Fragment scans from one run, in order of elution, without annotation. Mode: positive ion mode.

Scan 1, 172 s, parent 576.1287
192.0343	26
210.0442	27
228.0560	27
236.0257	15
254.0328	42
272.0441	15
345.1113	10
397.0691	35
415.0823	100
416.0836	15

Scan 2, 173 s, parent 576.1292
192.0334	20
210.0440	32
228.0542	18
236.0235	15
254.0336	41
272.0448	11
345.1123	8
397.0733	21
415.0818	100
416.0861	16

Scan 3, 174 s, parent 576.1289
174.0217	13
192.0344	23
210.0440	29
228.0545	24
236.0239	16
254.0333	39
272.0444	12
397.0709	26
415.0801	100
416.0834	18

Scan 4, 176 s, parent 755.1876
192.0338	13
210.0431	15
236.0223	13
254.0337	31
272.0422	8
397.0707	29
415.0809	100
416.0840	20
576.1283	52
577.1327	13

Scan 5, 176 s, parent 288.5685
105.0322	100
106.0385	14
180.0660	92
192.0369	27
210.0431	54
211.0465	10
228.0555	59
243.1205	9
254.0334	58
272.0421	18

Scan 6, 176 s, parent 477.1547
136.0222	2
136.0618	100
137.0632	9
145.0341	2
163.0402	2
297.1450	3
298.0963	91
299.1000	17
300.0934	4
475.1646	2

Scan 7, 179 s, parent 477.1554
119.0337	2
136.0617	99
137.0636	7
145.0323	3
163.0424	2
297.1396	1
298.0968	100
299.0995	12
300.0984	6
302.1035	4

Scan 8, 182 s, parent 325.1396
84.0796	12
85.0667	12
122.0262	11
130.0865	21
140.0350	16
172.0935	13
204.1186	14
241.0362	13
309.1581	18
325.1417	100

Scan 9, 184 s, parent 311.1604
130.0855	6
137.1093	5
140.0712	21
150.0525	7
152.0576	5
162.0591	11
202.0182	6
269.1565	7
309.1013	8
311.1605	100

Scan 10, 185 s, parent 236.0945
75.0266	25
115.0757	20
121.0742	12
128.1004	12
151.0522	13
152.0698	26
177.1340	13
208.0600	23
221.0319	22
236.0953	100

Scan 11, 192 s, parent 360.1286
121.0647	74
137.0734	27
162.0215	26
182.0836	50
184.0942	52
194.0675	25
229.0970	29
358.1249	33
358.1868	32
360.1241	100

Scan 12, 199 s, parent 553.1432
184.0378	73
185.0384	7
194.0817	4
202.0508	4
338.0913	6
360.0010	4
360.0707	100
361.0704	23
362.0800	3
397.1095	4

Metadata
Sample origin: Mus musculus
Acquired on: Bruker impact HD (Q-TOF)
Study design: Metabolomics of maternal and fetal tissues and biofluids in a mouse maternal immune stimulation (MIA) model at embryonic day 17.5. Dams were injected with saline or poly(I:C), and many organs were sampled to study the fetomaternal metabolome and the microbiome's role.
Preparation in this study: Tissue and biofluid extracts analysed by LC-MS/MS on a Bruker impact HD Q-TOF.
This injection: time: embryonic day 17.5; treatment: poly(I:C) (maternal immune stimulation); material: urine
Data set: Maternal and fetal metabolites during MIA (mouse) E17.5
